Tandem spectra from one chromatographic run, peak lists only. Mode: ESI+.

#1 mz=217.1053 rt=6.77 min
m/z (Th)  intensity
217.1051  100.00
175.1088  18.14
183.1367  18.14
210.9234  13.95
128.0689  11.63
176.9512  11.16
215.0382  10.70
206.1140  10.24
204.8065  9.77
139.8640  8.37
211.9258  7.44
204.9819  5.12

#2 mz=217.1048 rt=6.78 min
m/z (Th)  intensity
217.1049  100.00
119.0850  7.46
195.0207  7.46
193.0542  6.78
156.0907  6.44
194.9844  5.76
199.0459  5.76
135.9048  4.75
135.0443  4.07

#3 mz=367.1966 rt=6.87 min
m/z (Th)  intensity
367.1937  100.00
184.1050  17.76
365.1429  17.29
132.0896  14.95
135.1156  14.49
173.0966  13.55
208.9839  13.55
140.8677  12.15
251.0948  12.15
365.2667  11.21
294.8231  10.75
145.1005  9.34
222.0449  8.88
293.1418  8.88
307.1241  7.48
329.2508  7.48
291.7341  7.01
345.1115  7.01
139.9529  6.54
292.9199  5.61
243.1023  5.14

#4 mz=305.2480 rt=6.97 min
m/z (Th)  intensity
305.2501  100.00
221.1536  14.34
137.1330  14.14
287.2531  13.92
207.1430  12.63
175.1181  12.21
193.1203  11.57
162.1096  10.71
151.1459  10.28
161.0953  9.42
259.2061  9.00
135.1191  8.35
269.9846  7.92
123.1171  7.71
217.1607  7.71
165.1729  7.28
288.2370  7.28
163.9878  7.07
235.1620  6.85
95.0673   6.43
133.1030  6.43
165.1294  6.43
243.0185  6.43
93.0700   6.21
191.1782  6.21
145.1017  6.00
222.1205  6.00
179.1059  5.78

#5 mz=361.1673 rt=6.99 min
m/z (Th)  intensity
361.1667  100.00
359.1647  63.62
263.0646  23.90
189.0036  18.52
174.9871  18.18
189.0899  17.85
223.0247  17.18
170.9978  16.83
130.9983  16.50
154.9984  14.14
207.0708  14.14
214.0390  14.14
253.0370  13.81
224.0113  13.46
249.0940  13.46
191.0394  13.13
198.9851  13.13
171.0289  11.79
251.0667  11.45
323.1780  10.77
144.9860  10.44
151.0918  10.44
208.0672  10.44
202.0280  10.10
184.0020  9.43
203.0191  9.43
225.0368  9.43
229.0368  9.43

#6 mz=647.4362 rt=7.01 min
m/z (Th)  intensity
343.1949  100.00
361.2065  36.33
344.1987  22.06
362.2083  7.32
363.2149  3.92
345.2017  2.20

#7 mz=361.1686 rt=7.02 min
m/z (Th)  intensity
361.1688  100.00
229.0323  44.95
154.9975  42.21
195.0782  38.99
189.0056  29.81
130.9998  27.51
231.0294  27.08
223.0317  26.15
249.0391  26.15
201.0040  22.94
181.0306  22.47
213.0135  22.47
167.0017  21.11
359.1602  21.11
209.0122  20.64
167.0363  20.18
181.0476  19.73
154.9724  19.26
229.0053  19.26
117.0702  18.35
203.0271  18.35
205.0201  18.35
151.0076  17.90
290.0779  17.43
184.9907  16.52
173.0152  16.05
110.0817  14.67
227.0519  14.67

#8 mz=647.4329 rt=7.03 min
m/z (Th)  intensity
343.1953  100.00
361.2067  44.12
344.2002  15.87
362.2079  9.22
363.2076  4.56
544.1867  4.28
476.1841  3.52
312.0138  3.23
345.1992  2.57
229.1316  2.47
277.1535  2.38
508.9712  2.38
200.8645  2.28
250.0912  2.28
325.1811  2.28
355.9397  2.28
359.1849  2.28
644.4306  2.28
314.7961  2.19
524.2697  2.19
645.2642  2.19
327.2193  2.09
361.1396  2.09

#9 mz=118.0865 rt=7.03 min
m/z (Th)  intensity
118.0876  100.00
91.0535   10.78
104.9404  8.75
115.9416  7.29
94.9459   6.99

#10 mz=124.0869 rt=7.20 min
m/z (Th)  intensity
124.0871  100.00
123.0556  83.64
124.0595  17.53
124.0410  14.07
123.0902  7.76
124.1246  3.45

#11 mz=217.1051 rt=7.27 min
m/z (Th)  intensity
217.1052  100.00
147.0067  10.77
140.0735  9.06
174.0793  8.22
174.9131  7.93
107.0577  7.65
197.0784  7.65
151.9369  6.52
174.9543  6.52
177.0071  5.38
100.9909  4.82

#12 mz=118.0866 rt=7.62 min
m/z (Th)  intensity
118.0869  100.00
104.9383  3.92

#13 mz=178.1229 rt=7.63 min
m/z (Th)  intensity
178.1250  100.00
119.0506  12.65
162.0189  10.00
118.0873  8.53
91.0543   8.23
159.0090  7.35
133.9821  5.59
135.9279  4.41

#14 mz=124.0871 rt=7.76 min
m/z (Th)  intensity
124.0883  100.00
115.9631  23.35
116.9780  14.72
84.9621   13.70
81.0537   12.69
122.0946  10.15

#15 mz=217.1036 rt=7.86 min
m/z (Th)  intensity
217.1033  100.00
174.9559  20.61
148.9291  13.75
134.0719  10.69
139.0896  9.92
199.0951  9.16
195.0450  8.40
151.9436  8.01
191.9562  8.01
80.9504   7.64
158.0814  6.11
209.9834  5.34

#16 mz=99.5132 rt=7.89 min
m/z (Th)  intensity
99.5122   100.00
88.0016   92.19
97.0064   68.70

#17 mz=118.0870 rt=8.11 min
m/z (Th)  intensity
118.0867  100.00
89.0599   4.80

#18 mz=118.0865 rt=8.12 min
m/z (Th)  intensity
118.0874  100.00
94.9438   15.25

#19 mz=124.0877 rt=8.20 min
m/z (Th)  intensity
124.0866  100.00
100.0341  14.03

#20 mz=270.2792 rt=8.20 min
m/z (Th)  intensity
270.2796  100.00
151.1183  11.85
139.0791  11.48
200.9438  9.63
98.1036   8.52
256.8979  5.93
224.2054  5.18
187.0831  4.82

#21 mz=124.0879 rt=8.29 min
m/z (Th)  intensity
124.0869  100.00
115.9631  5.16

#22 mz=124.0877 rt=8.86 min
m/z (Th)  intensity
124.0869  100.00
123.0538  30.20
123.0940  22.34
124.0406  14.47

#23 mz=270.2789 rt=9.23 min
m/z (Th)  intensity
270.2789  100.00
212.0805  15.49
125.1349  14.09
80.9488   11.74
251.2035  9.86
138.0504  7.98

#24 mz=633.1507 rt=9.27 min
m/z (Th)  intensity
633.1496  100.00
373.0979  10.18
372.1039  9.67
355.0718  8.65
223.0674  8.53
225.0533  6.49
447.1294  6.36
448.1140  5.98
370.3150  5.85
180.0875  5.47
374.1031  5.47
371.1181  4.58
287.0725  4.32
297.0784  4.20
341.0676  4.20
630.2706  3.94
516.7842  3.82
529.2733  3.82
151.0431  3.56
226.0403  3.56
291.3485  3.56
302.7254  3.56
509.7933  3.56
631.5438  3.56
135.0022  3.44
159.0645  3.44
503.7103  3.31
299.0461  2.93

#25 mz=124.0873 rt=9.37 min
m/z (Th)  intensity
124.0871  100.00
116.9659  5.10

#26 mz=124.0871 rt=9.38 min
m/z (Th)  intensity
124.0873  100.00
96.0438   3.52

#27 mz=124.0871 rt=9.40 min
m/z (Th)  intensity
124.0881  100.00
123.0554  45.36
123.0932  7.81
123.9659  7.81
124.0294  5.44

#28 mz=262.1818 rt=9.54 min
m/z (Th)  intensity
262.1850  100.00
95.0508   47.11
246.9022  37.13
179.0643  35.71
205.1226  30.00
248.8966  27.13
147.0784  24.29
151.1500  24.29
180.8689  22.85
171.0726  18.57

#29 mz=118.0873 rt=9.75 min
m/z (Th)  intensity
118.0870  100.00
117.9796  11.70
117.0716  10.91
116.9737  9.84
118.1231  7.71

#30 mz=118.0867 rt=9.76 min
m/z (Th)  intensity
118.0861  100.00
97.0102   13.79

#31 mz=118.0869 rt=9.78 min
m/z (Th)  intensity
118.0861  100.00
116.9729  16.70
117.9617  4.74

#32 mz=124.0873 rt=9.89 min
m/z (Th)  intensity
124.0885  100.00
123.0536  25.66
123.0943  10.93
124.0583  2.85

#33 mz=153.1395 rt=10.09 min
m/z (Th)  intensity
153.1381  100.00
135.1170  9.71

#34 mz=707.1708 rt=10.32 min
m/z (Th)  intensity
707.1653  100.00
184.0750  26.98
372.1050  14.54
357.0771  9.16
301.0555  8.07
299.0703  7.48
371.1005  7.40
373.1025  7.23
447.1232  7.23
285.0099  7.06
356.0690  6.22
225.0446  5.38
223.0624  5.13
445.1315  5.13
124.9993  5.04
704.5216  4.54
287.0045  4.45
298.0893  4.28
375.0827  4.03
421.0067  4.03
705.5353  3.95
297.0721  3.87
109.0671  3.78
281.0468  3.70
402.7396  3.61
704.5873  3.61
705.4655  3.61
561.5220  3.36

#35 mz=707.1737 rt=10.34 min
m/z (Th)  intensity
707.1677  100.00
184.0744  37.89
373.0995  9.89
704.5316  9.42
297.0788  8.70
447.1193  7.98
431.0841  7.39
446.1226  7.39
384.7596  7.03
357.0696  6.68
339.1327  6.44
374.1047  6.44
225.0426  5.12
359.0280  5.12
185.0775  5.00
703.5807  4.89
371.1223  4.77
705.2037  4.77
704.1938  4.53
150.0534  4.41
495.0631  4.29
243.8526  4.17
365.2760  4.17
285.0064  3.81
391.2737  3.81
360.0271  3.70
562.5185  3.70
282.7975  3.58

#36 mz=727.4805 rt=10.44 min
m/z (Th)  intensity
727.4739  100.00
184.0723  85.14
725.4996  68.94
725.0013  46.15
88.0477   14.10
724.5609  13.33
339.2945  12.82
704.9703  12.31
719.5828  10.77
274.0985  10.51
543.5038  10.26
184.8884  10.00
704.3096  9.23
610.3616  8.72
686.1888  8.46
123.0843  8.20
325.0286  8.20
652.4266  8.20
712.3790  8.20
346.7953  7.95
461.3238  7.95
80.9479   7.44
121.0988  7.18
190.9037  7.18
193.1939  7.18
560.3229  7.18
87.0449   6.92
279.2620  6.92

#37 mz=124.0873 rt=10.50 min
m/z (Th)  intensity
124.0872  100.00
80.0493   1.44

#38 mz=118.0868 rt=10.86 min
m/z (Th)  intensity
118.0868  100.00
94.9432   3.64

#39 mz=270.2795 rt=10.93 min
m/z (Th)  intensity
85.1023   100.00
251.1985  90.48

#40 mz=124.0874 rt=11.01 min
m/z (Th)  intensity
124.0871  100.00
74.9427   1.28

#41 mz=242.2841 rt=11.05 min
m/z (Th)  intensity
242.2875  100.00
144.1012  7.53
133.9739  7.23
110.0992  5.72
156.1367  4.52

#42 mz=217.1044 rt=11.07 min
m/z (Th)  intensity
217.1049  100.00
90.9773   13.71
215.0902  9.70
80.9473   9.36
151.9413  8.36
198.1488  8.03
171.9524  6.69
133.9326  6.35
169.9529  6.35
176.9527  5.69
153.9307  5.02
174.9551  5.02

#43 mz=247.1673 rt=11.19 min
m/z (Th)  intensity
124.0860  100.00
247.1686  54.59
125.0841  10.36
189.1121  9.42
148.0829  8.66
165.1143  6.97
190.1134  5.84
228.0696  5.84
149.9903  5.08
164.9691  5.08
166.1172  5.08
157.0891  4.71
178.8818  4.33
222.9810  4.14
107.9669  2.82

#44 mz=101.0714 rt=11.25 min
m/z (Th)  intensity
101.0709  100.00
89.0074   9.85

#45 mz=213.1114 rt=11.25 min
m/z (Th)  intensity
213.1129  100.00
130.0856  33.64
210.9587  8.33
97.1015   6.79
118.9651  6.79

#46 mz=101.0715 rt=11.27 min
m/z (Th)  intensity
101.0721  100.00
97.5081   8.59
98.0059   5.95

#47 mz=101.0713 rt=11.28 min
m/z (Th)  intensity
101.0716  100.00
91.5037   3.61

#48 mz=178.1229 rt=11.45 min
m/z (Th)  intensity
178.1256  100.00
119.0528  20.97
91.0540   11.94
151.1268  4.52
153.9397  4.52

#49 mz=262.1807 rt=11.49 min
m/z (Th)  intensity
262.1833  100.00
243.8924  14.34
90.9791   13.21
148.0362  10.57
224.2049  10.57
194.0173  10.19
238.8744  10.19
91.9794   9.81
173.0988  9.06
175.1102  8.68
217.1525  7.17
220.8777  6.79
164.9314  6.42

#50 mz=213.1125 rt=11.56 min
m/z (Th)  intensity
213.1136  100.00
130.0866  51.95
170.1541  9.03
146.1026  8.71
131.0883  8.06
96.9262   5.48
153.1648  5.48
167.1304  5.16

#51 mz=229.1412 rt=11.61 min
m/z (Th)  intensity
229.1417  100.00
184.8951  7.08
145.9539  6.80
147.9513  6.80
213.1125  6.80
163.9670  6.23
187.9897  5.67
215.7921  4.25
182.9723  3.97

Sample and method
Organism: Mus musculus
Instrument: maXis
This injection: health: autism spectrum disorder model
Data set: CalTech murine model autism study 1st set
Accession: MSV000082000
